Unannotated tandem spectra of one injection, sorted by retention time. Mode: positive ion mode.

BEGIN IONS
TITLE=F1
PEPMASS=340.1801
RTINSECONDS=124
93.045 6
101.070 6
110.071 100
111.074 7
120.081 5
130.050 14
147.076 16
155.093 55
158.093 6
168.077 5
176.082 8
186.088 7
221.103 12
227.102 13
244.129 12
248.113 7
249.098 31
253.165 6
260.115 10
266.124 43
267.126 6
287.126 13
288.109 28
289.110 7
305.135 28
306.124 4
323.146 33
324.150 4
END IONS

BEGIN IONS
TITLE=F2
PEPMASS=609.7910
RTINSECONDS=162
102.055 2
129.102 3
147.113 4
167.082 7
169.134 5
185.093 3
195.078 4
196.061 9
213.088 7
215.140 100
216.142 13
217.134 11
218.137 3
226.155 3
241.084 2
244.167 26
245.127 3
245.169 4
259.076 6
277.086 10
292.131 2
338.135 3
391.237 2
455.212 3
488.288 8
489.290 3
493.213 2
521.207 2
END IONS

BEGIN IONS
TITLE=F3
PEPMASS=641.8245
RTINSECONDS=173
101.071 7
110.071 11
184.108 8
195.114 7
197.129 7
212.104 44
213.121 7
217.119 71
218.122 7
230.115 8
235.120 17
244.130 17
252.082 6
266.125 12
269.108 30
302.146 6
310.139 7
314.172 100
315.175 18
324.658 6
327.167 29
363.179 20
380.172 11
380.673 6
391.172 7
397.167 21
485.240 6
573.316 7
END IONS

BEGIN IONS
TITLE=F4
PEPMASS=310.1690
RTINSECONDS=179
84.081 15
98.060 3
101.108 2
103.055 4
104.053 22
116.070 4
120.081 48
121.084 3
125.072 4
129.103 33
130.087 40
131.090 4
147.114 46
148.117 5
153.103 5
181.098 5
181.134 3
203.118 3
209.131 5
217.135 44
218.137 7
226.156 19
227.145 3
244.167 100
245.130 13
245.170 12
300.173 15
301.172 2
END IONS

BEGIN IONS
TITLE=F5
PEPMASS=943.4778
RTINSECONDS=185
155.082 6
186.124 7
214.120 6
284.126 42
285.128 7
369.215 15
370.218 4
376.187 8
397.211 50
398.213 10
468.281 6
472.241 9
496.280 24
497.241 6
497.279 8
593.297 5
610.322 14
611.326 5
625.322 19
626.323 6
709.391 13
710.392 6
712.355 5
730.366 100
731.368 32
732.374 8
838.432 8
943.478 51
END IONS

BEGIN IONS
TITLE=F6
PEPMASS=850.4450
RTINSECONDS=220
132.079 10
183.151 10
197.128 9
201.137 41
211.145 12
212.103 9
215.140 8
229.134 40
230.114 47
231.117 9
244.129 17
245.128 14
257.129 81
258.130 12
326.206 8
341.180 10
349.224 18
360.192 19
365.220 9
377.219 13
394.160 12
411.202 31
440.249 10
593.344 31
594.345 12
621.338 53
622.340 21
850.445 100
END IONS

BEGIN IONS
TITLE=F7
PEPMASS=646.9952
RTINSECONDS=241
110.070 23
120.080 42
180.076 25
183.149 52
195.113 36
208.072 51
211.144 68
212.104 35
212.142 24
217.133 28
226.118 39
229.155 100
235.117 32
244.128 27
266.126 39
278.149 37
296.159 31
314.135 20
321.154 25
323.170 24
326.206 48
331.161 54
363.175 36
377.217 22
419.721 24
420.222 20
428.213 94
526.266 20
END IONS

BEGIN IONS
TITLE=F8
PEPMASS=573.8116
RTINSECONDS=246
98.059 6
120.080 10
126.054 7
169.133 6
171.149 60
172.152 7
195.112 5
198.087 5
199.143 22
217.134 19
227.101 7
229.154 15
245.126 11
342.181 8
344.181 7
366.165 6
376.682 7
425.208 13
425.709 6
426.216 36
426.716 18
427.218 5
455.264 7
474.743 100
475.245 56
475.745 17
476.247 6
508.239 9
END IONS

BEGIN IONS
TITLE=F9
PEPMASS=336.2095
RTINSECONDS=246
86.096 8
98.059 20
103.053 12
110.070 7
120.081 100
121.084 8
126.054 15
127.059 3
132.101 9
135.106 3
167.118 12
169.133 9
171.149 40
180.101 3
182.118 9
195.112 19
197.127 8
198.132 3
199.143 20
200.147 3
217.133 25
218.136 3
244.165 3
245.127 8
279.168 5
280.174 3
294.179 7
296.194 4
END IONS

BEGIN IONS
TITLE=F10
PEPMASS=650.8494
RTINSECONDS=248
116.069 6
120.079 8
136.075 15
155.082 15
173.127 20
183.149 24
197.128 11
201.123 35
211.144 16
213.086 15
217.133 12
227.103 8
229.155 17
230.114 100
231.116 12
244.129 11
245.128 12
252.135 12
261.122 6
300.191 23
310.211 9
326.208 7
337.221 35
338.224 8
365.216 24
583.326 11
594.323 9
609.338 6
END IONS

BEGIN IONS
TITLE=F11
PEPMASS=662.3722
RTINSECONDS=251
120.080 7
148.060 5
181.097 5
195.113 5
197.128 9
199.108 7
209.093 5
217.133 4
227.102 5
230.113 4
244.129 7
245.113 100
246.116 11
296.197 7
297.187 5
298.176 19
342.181 13
355.159 5
397.244 19
398.247 5
427.271 5
455.264 10
472.290 4
496.311 20
497.315 5
583.323 18
584.327 5
593.364 5
END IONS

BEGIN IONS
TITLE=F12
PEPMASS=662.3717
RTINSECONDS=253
120.080 12
147.076 5
148.060 6
169.134 9
183.148 8
195.113 6
197.126 12
199.107 8
209.094 5
211.145 5
217.132 6
227.104 7
229.154 12
244.129 17
245.113 100
246.115 12
298.174 19
341.182 12
342.182 12
344.182 5
355.161 5
397.243 17
455.266 13
496.312 14
555.329 7
583.323 16
584.321 5
593.363 6
END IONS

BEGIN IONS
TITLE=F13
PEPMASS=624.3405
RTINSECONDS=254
120.081 2
167.080 2
169.133 5
183.148 2
197.127 5
201.123 2
211.143 2
212.103 7
213.103 2
217.130 2
229.154 19
230.156 3
267.946 2
281.150 4
302.149 2
309.145 4
331.954 2
351.961 3
393.970 4
413.976 3
415.970 3
455.989 3
475.993 2
477.988 6
540.007 14
541.009 4
558.016 5
622.029 100
END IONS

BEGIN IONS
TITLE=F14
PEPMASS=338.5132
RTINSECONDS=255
103.054 5
110.071 42
111.076 7
116.069 23
120.080 11
121.061 5
129.100 7
130.085 6
140.050 7
163.088 6
183.091 11
184.102 6
185.107 18
186.114 6
195.089 17
197.106 5
198.107 6
212.119 100
213.122 12
217.133 6
223.085 10
244.165 11
248.149 5
253.057 5
257.139 5
280.180 9
325.203 16
326.204 10
END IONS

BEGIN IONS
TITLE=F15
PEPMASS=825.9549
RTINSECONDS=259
169.133 11
197.128 23
199.106 30
217.133 8
227.101 46
229.116 14
230.113 38
245.123 12
247.128 8
296.196 29
331.159 20
342.179 12
344.180 100
345.182 15
395.263 17
397.242 11
430.225 9
455.262 16
472.289 8
496.310 11
583.320 43
584.324 15
608.336 10
626.344 15
707.405 24
708.401 10
725.414 35
726.417 14
END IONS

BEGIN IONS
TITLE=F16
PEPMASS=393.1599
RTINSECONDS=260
84.079 39
107.049 75
110.070 41
116.068 63
120.079 93
129.100 35
132.081 49
136.006 38
149.018 48
183.150 63
186.093 47
197.104 36
207.094 37
216.102 54
217.132 42
244.082 43
257.117 36
258.106 37
266.115 100
267.114 43
269.059 53
275.122 61
287.069 60
289.118 64
316.174 52
319.133 42
320.137 35
393.158 60
END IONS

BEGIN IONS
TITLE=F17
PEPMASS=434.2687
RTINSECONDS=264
98.062 4
110.072 4
120.080 31
126.054 5
132.102 9
167.117 5
169.133 52
170.137 5
171.146 5
184.139 13
195.112 10
197.127 100
198.131 11
217.132 9
245.124 4
279.168 10
294.182 10
295.180 4
296.196 76
297.199 18
342.178 8
365.255 6
367.269 20
368.274 4
393.246 16
394.246 8
395.263 49
396.265 14
END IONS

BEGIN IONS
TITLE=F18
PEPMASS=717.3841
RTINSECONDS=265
120.080 6
148.059 5
169.133 32
197.128 11
217.133 7
229.154 5
245.113 100
246.117 10
292.128 12
296.196 6
310.138 22
342.179 17
355.160 6
381.211 23
382.217 7
409.206 54
410.209 10
427.268 10
455.263 16
472.290 8
480.278 14
508.275 33
509.277 9
555.327 6
583.322 36
584.325 13
607.342 7
682.389 5
END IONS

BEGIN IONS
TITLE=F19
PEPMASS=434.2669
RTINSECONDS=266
84.081 14
93.069 11
107.048 12
110.070 16
120.079 35
126.053 10
129.101 15
132.105 16
167.119 9
169.134 68
171.146 11
184.136 15
197.127 100
198.131 11
211.143 10
212.143 17
213.109 9
217.130 14
254.104 9
254.147 9
263.145 9
268.202 9
294.179 11
296.195 87
297.199 21
342.180 12
393.246 20
395.265 64
END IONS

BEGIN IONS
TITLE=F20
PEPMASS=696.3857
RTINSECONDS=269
120.080 14
148.059 10
167.117 8
169.132 10
183.110 7
183.147 7
195.111 11
197.126 9
200.138 43
201.124 8
211.142 8
217.130 16
228.133 10
229.152 8
245.112 100
246.114 11
342.178 21
358.208 10
409.241 10
427.268 13
455.262 18
472.286 14
537.295 8
555.329 7
583.317 30
584.322 10
620.336 8
638.344 18
END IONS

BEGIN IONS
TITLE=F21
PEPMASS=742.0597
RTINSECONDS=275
86.095 15
120.080 15
126.055 12
141.100 25
155.118 27
169.130 12
183.114 27
183.148 21
195.111 15
197.128 16
200.139 100
201.141 21
211.144 12
215.136 19
226.121 12
227.101 21
228.133 15
229.113 13
229.155 27
230.112 11
244.126 21
245.115 18
296.194 11
666.020 21
666.345 20
666.682 14
667.022 12
740.401 12
END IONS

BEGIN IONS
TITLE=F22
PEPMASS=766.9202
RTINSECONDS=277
120.080 19
169.133 69
197.127 23
199.109 22
227.102 49
229.116 22
245.125 27
247.128 24
268.203 16
296.195 21
310.139 33
342.181 20
344.180 71
345.185 19
381.211 59
409.207 100
410.209 22
427.269 19
455.265 24
472.291 14
480.288 14
486.266 19
508.275 64
509.277 26
555.326 19
583.322 65
584.327 21
607.342 24
END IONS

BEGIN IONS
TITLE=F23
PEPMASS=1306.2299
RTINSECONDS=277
199.108 15
227.103 28
340.159 7
342.180 7
344.180 100
345.184 30
425.247 6
427.276 8
453.245 12
472.240 15
473.245 7
486.274 7
523.259 6
555.330 10
583.323 37
584.328 18
635.348 8
636.336 7
638.346 7
639.345 7
653.361 40
654.356 14
926.497 92
927.502 39
928.498 14
929.490 7
1025.565 8
1032.600 9
END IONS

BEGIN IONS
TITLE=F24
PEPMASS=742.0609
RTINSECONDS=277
86.099 9
116.070 8
129.102 9
141.102 10
155.119 36
167.117 12
183.149 30
195.112 13
199.107 10
200.140 100
201.139 12
211.142 15
213.085 12
215.146 9
227.101 13
228.136 11
229.153 20
231.118 13
245.119 15
308.196 15
326.205 13
344.182 9
633.662 12
666.019 19
666.351 20
666.687 21
740.297 9
740.399 8
END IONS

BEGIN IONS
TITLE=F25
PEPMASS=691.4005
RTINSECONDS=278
110.072 25
116.070 26
120.080 33
136.074 25
169.131 31
183.148 58
195.110 33
199.108 41
211.144 98
217.134 43
222.127 36
227.103 77
229.118 47
229.156 26
230.119 29
245.125 80
250.117 53
326.210 30
342.183 65
344.181 100
363.204 29
455.264 56
472.289 34
583.323 73
584.317 37
638.346 30
688.399 54
689.338 33
END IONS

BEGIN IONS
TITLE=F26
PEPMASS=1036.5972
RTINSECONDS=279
126.056 7
183.149 6
199.108 16
211.144 8
215.142 6
227.103 33
228.104 7
229.120 11
229.154 10
230.117 9
247.127 9
326.168 6
326.204 9
342.185 8
344.181 100
345.185 33
346.184 9
395.272 6
455.219 6
455.269 11
472.240 11
583.320 23
584.325 7
585.327 10
638.354 6
926.498 26
927.499 13
933.548 6
END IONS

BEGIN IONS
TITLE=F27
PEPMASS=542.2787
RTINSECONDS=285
110.070 30
116.070 90
120.080 42
127.083 21
129.102 43
136.074 66
155.083 46
183.149 77
187.105 37
213.087 40
217.134 58
218.093 21
229.156 100
233.139 95
245.129 37
261.131 53
266.124 31
273.101 20
302.150 20
312.160 48
337.161 31
337.225 28
358.187 35
364.176 22
365.217 26
408.197 23
447.228 33
505.257 22
END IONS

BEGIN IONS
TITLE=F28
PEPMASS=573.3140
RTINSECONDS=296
98.061 16
126.053 90
134.060 26
142.026 23
151.088 27
166.028 17
183.148 12
184.037 30
202.103 12
206.022 100
224.027 22
231.055 20
249.063 59
250.065 13
264.073 12
280.227 25
304.227 29
322.236 94
323.240 24
347.270 18
402.207 28
420.209 29
427.237 15
438.224 44
445.246 44
446.254 13
463.251 20
481.265 21
END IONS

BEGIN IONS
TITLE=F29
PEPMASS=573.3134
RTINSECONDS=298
106.064 10
116.069 10
126.054 100
127.060 11
134.060 25
151.084 42
166.027 13
172.097 14
184.037 16
202.110 13
206.021 63
231.052 16
232.037 13
249.062 68
280.225 14
282.084 13
304.228 26
310.078 19
322.236 75
323.238 17
347.269 21
402.205 12
420.213 23
427.237 11
438.225 20
445.247 17
463.251 18
481.265 13
END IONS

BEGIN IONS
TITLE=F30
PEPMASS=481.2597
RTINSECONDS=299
83.060 7
86.095 8
104.049 7
110.071 11
120.081 10
134.064 8
148.140 7
157.068 7
162.011 8
176.119 7
187.075 8
195.109 7
233.190 12
237.072 7
237.955 7
272.153 8
276.124 11
304.092 7
311.140 9
338.034 7
347.185 8
352.184 7
353.259 7
368.137 7
383.204 7
387.058 7
463.267 7
481.259 100
END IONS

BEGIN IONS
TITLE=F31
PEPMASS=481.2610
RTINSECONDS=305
45.899 11
108.078 11
110.069 16
119.089 11
125.067 11
129.103 13
172.097 21
190.791 11
199.139 13
217.086 11
218.151 11
234.196 11
254.096 24
274.159 11
278.063 12
289.110 13
303.257 13
308.235 17
309.150 14
325.197 15
345.184 11
349.411 12
356.116 12
362.166 13
390.138 11
392.202 16
398.062 12
481.260 100
END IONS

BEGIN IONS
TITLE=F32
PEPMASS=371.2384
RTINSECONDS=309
96.042 6
100.000 6
108.090 5
121.108 5
129.101 9
130.066 6
147.116 5
156.085 6
159.109 6
167.059 7
169.075 6
178.062 5
188.043 9
190.105 5
197.041 7
197.127 6
197.988 5
223.179 5
237.051 6
237.189 6
239.118 5
252.130 5
258.169 8
272.952 5
273.137 16
329.194 11
348.178 8
371.239 100
END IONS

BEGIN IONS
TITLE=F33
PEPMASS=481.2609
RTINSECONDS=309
81.075 13
90.107 10
110.070 14
121.897 10
129.100 16
155.078 9
166.056 10
168.065 15
168.109 11
172.100 13
195.078 10
211.063 9
240.142 12
241.088 10
249.149 11
263.950 9
274.057 10
281.097 11
287.249 12
305.060 10
306.043 11
310.153 9
333.906 9
335.033 10
372.221 9
384.154 9
451.229 13
481.262 100
END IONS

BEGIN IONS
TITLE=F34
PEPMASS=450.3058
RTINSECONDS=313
96.042 26
98.060 9
99.045 6
101.044 6
101.076 6
106.089 6
108.042 7
109.028 11
123.116 7
126.054 55
133.063 11
144.066 100
145.067 8
162.078 6
172.098 6
175.015 8
179.175 7
181.048 6
214.216 13
280.225 31
292.226 31
293.228 10
294.226 7
323.239 8
329.197 6
340.249 18
341.245 7
358.260 15
END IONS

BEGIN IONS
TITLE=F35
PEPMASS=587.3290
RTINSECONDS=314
108.044 11
126.054 78
134.060 20
142.027 20
144.064 9
151.086 31
166.026 18
184.034 32
206.021 77
207.020 12
224.031 11
231.054 9
232.038 11
249.063 52
250.066 11
294.241 17
318.241 15
336.252 100
337.255 22
361.285 22
416.218 22
417.221 9
434.230 22
452.241 32
453.244 9
459.261 27
477.270 16
495.281 16
END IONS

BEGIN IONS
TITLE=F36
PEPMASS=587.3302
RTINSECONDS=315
98.059 11
108.043 10
126.055 92
134.060 24
142.026 16
144.065 11
151.085 61
166.027 21
184.036 48
206.021 90
231.053 18
249.063 93
294.241 15
318.241 21
319.246 10
336.253 100
337.255 32
361.281 24
362.290 9
416.218 31
434.229 29
435.233 9
441.250 9
452.240 32
453.240 10
459.260 31
477.270 18
495.282 17
END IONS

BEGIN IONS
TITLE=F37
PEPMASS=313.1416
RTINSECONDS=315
83.083 9
95.084 9
109.101 14
110.975 9
112.042 10
114.100 25
117.061 9
118.921 16
125.991 10
136.930 31
149.058 15
154.942 24
158.930 11
159.112 11
172.951 43
186.923 10
200.161 10
200.200 15
209.116 13
216.115 9
234.122 10
235.100 12
241.986 9
253.265 35
254.250 100
291.181 12
296.076 10
296.269 15
END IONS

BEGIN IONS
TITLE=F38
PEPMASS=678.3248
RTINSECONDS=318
84.081 1
86.096 1
95.012 1
116.070 15
117.073 1
120.079 2
129.102 2
183.150 70
184.153 6
211.145 39
212.146 6
229.155 9
230.157 2
240.041 17
241.043 3
258.052 45
259.055 6
269.066 2
325.130 100
326.132 17
326.206 8
327.133 4
327.207 2
353.124 33
354.127 9
450.176 4
451.176 2
563.257 2
END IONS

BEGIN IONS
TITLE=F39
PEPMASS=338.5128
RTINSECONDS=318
84.082 28
93.046 16
95.011 30
110.070 69
111.071 26
116.067 28
129.099 15
131.935 16
138.060 20
173.089 17
176.120 19
177.103 16
240.039 64
244.164 19
245.023 15
247.124 18
254.079 15
257.068 35
258.052 80
258.176 16
259.053 23
266.159 18
283.083 18
296.162 16
303.115 19
307.115 17
325.132 100
326.132 34
END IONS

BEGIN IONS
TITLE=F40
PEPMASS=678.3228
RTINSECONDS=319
116.070 15
183.149 92
184.150 5
185.161 4
186.105 3
191.990 4
211.144 68
212.148 11
229.154 14
238.068 4
240.039 15
258.050 26
259.056 5
269.066 4
325.129 100
326.132 29
326.208 36
328.141 4
328.213 4
352.776 4
353.125 58
354.127 19
366.034 3
436.904 4
450.177 9
451.176 8
563.263 7
563.314 3
END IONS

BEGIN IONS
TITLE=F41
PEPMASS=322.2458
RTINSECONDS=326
86.094 3
108.045 3
115.979 3
116.134 3
123.079 4
129.058 3
135.067 3
136.933 5
138.050 3
140.047 3
155.088 3
159.045 3
159.117 4
164.026 3
165.061 3
210.137 3
215.036 4
229.999 7
245.999 5
248.020 3
260.011 11
278.022 19
281.072 3
290.022 8
299.087 3
308.031 16
308.088 3
322.246 100
END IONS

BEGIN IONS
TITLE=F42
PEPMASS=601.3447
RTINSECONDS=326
84.045 17
98.058 14
126.055 66
134.060 19
142.024 24
151.087 30
166.026 18
184.036 38
206.021 78
231.054 23
232.036 14
249.063 83
283.237 16
308.262 21
322.249 22
332.256 29
350.268 100
351.271 43
352.269 12
430.233 30
448.244 26
466.254 42
467.260 12
473.276 34
474.281 20
491.289 25
509.296 25
510.294 12
END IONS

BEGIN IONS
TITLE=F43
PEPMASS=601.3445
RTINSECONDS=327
110.068 7
126.054 71
134.059 17
142.025 11
151.086 39
152.088 7
166.025 19
184.036 37
206.021 69
231.054 13
232.037 9
242.042 8
249.063 73
250.067 8
308.259 14
332.257 15
350.268 100
351.271 27
375.302 23
430.235 17
448.246 21
455.268 9
466.256 34
473.277 31
474.278 9
491.286 18
509.296 18
510.297 8
END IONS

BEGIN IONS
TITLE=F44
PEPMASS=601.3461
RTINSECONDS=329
108.044 14
126.055 100
127.057 8
134.059 22
142.026 16
144.066 8
151.086 46
166.026 18
184.037 29
206.022 74
224.031 10
231.053 17
232.038 10
249.063 87
250.064 9
308.258 17
332.257 16
350.269 98
351.272 25
375.300 16
430.234 26
448.245 17
466.257 27
467.258 10
473.277 33
474.278 9
491.288 14
509.297 17
END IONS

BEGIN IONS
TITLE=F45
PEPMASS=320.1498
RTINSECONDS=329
102.925 9
105.069 7
110.978 6
112.089 7
118.921 9
136.930 100
148.000 6
148.122 6
153.979 6
154.940 33
172.952 13
178.943 6
190.963 8
196.950 9
214.966 8
215.036 7
220.950 9
229.997 9
238.962 12
246.000 15
248.009 9
255.207 7
260.012 9
261.981 9
266.241 7
278.022 23
290.023 24
308.031 22
END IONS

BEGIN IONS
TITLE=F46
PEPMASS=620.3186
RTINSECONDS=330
249.061 9
269.940 7
274.941 7
287.945 8
289.945 9
310.928 7
311.951 9
322.244 21
329.950 9
331.952 22
349.967 8
350.266 7
351.961 13
393.971 18
413.978 25
415.970 17
455.988 23
457.981 8
475.995 29
477.988 45
487.224 7
488.239 21
500.315 10
540.007 100
541.013 18
558.016 40
559.014 7
580.289 33
END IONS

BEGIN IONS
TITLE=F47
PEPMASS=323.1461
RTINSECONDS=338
87.047 11
121.102 9
167.016 16
173.008 9
182.013 10
183.011 11
183.988 9
184.941 9
186.019 13
197.030 9
197.978 10
207.057 10
225.132 12
227.263 10
229.926 10
233.041 9
245.993 9
246.135 9
250.240 9
251.122 25
253.081 12
260.011 38
267.063 9
268.262 9
278.022 29
290.020 17
308.034 37
323.145 100
END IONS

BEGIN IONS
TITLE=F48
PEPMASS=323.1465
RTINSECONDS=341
84.048 11
89.058 11
110.069 12
115.862 11
118.966 13
133.968 12
159.062 11
182.049 15
196.088 11
197.086 12
202.002 11
215.032 12
227.984 14
230.009 16
243.178 14
245.996 17
248.014 17
251.125 49
252.127 25
254.068 13
260.012 34
278.021 35
290.020 43
291.033 21
308.032 51
308.074 17
309.027 14
323.145 100
END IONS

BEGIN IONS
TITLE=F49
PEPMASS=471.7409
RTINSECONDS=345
81.070 6
95.086 14
103.052 6
119.050 6
120.080 28
121.083 6
130.064 12
136.074 19
142.066 7
146.061 7
159.091 100
160.094 13
170.059 8
171.068 7
172.096 11
178.087 9
184.110 8
187.086 12
223.108 55
223.141 8
234.129 8
252.172 7
266.190 14
267.147 7
306.161 18
325.152 6
408.211 7
437.184 7
END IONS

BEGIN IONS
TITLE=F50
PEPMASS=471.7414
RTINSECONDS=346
81.069 6
95.084 11
120.081 42
130.064 16
132.080 10
136.076 13
137.130 7
144.080 13
156.080 6
159.092 100
160.096 10
178.084 9
187.087 9
223.107 41
224.115 13
225.114 5
234.130 9
251.103 13
252.172 8
266.191 21
267.148 9
267.191 6
289.132 8
306.162 11
308.126 7
325.156 6
358.172 5
437.180 7
END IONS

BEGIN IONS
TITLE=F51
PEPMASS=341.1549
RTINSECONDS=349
105.029 17
110.069 26
118.923 13
136.931 29
139.084 12
151.111 13
154.936 16
156.040 12
163.111 17
168.081 20
170.022 13
195.093 40
196.095 23
219.137 11
220.955 17
222.104 100
222.141 11
223.108 30
226.126 14
237.975 32
238.964 15
241.127 15
255.990 17
260.070 12
277.070 12
295.177 14
322.002 15
339.158 22
END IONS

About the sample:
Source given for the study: environmental samples
Acquired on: maXis
Preparation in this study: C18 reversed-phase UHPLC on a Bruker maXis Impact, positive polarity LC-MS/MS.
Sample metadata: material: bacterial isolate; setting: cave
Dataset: Cave Bacteria Metabolic Profiling
Tags: Cave Bacteria
Repository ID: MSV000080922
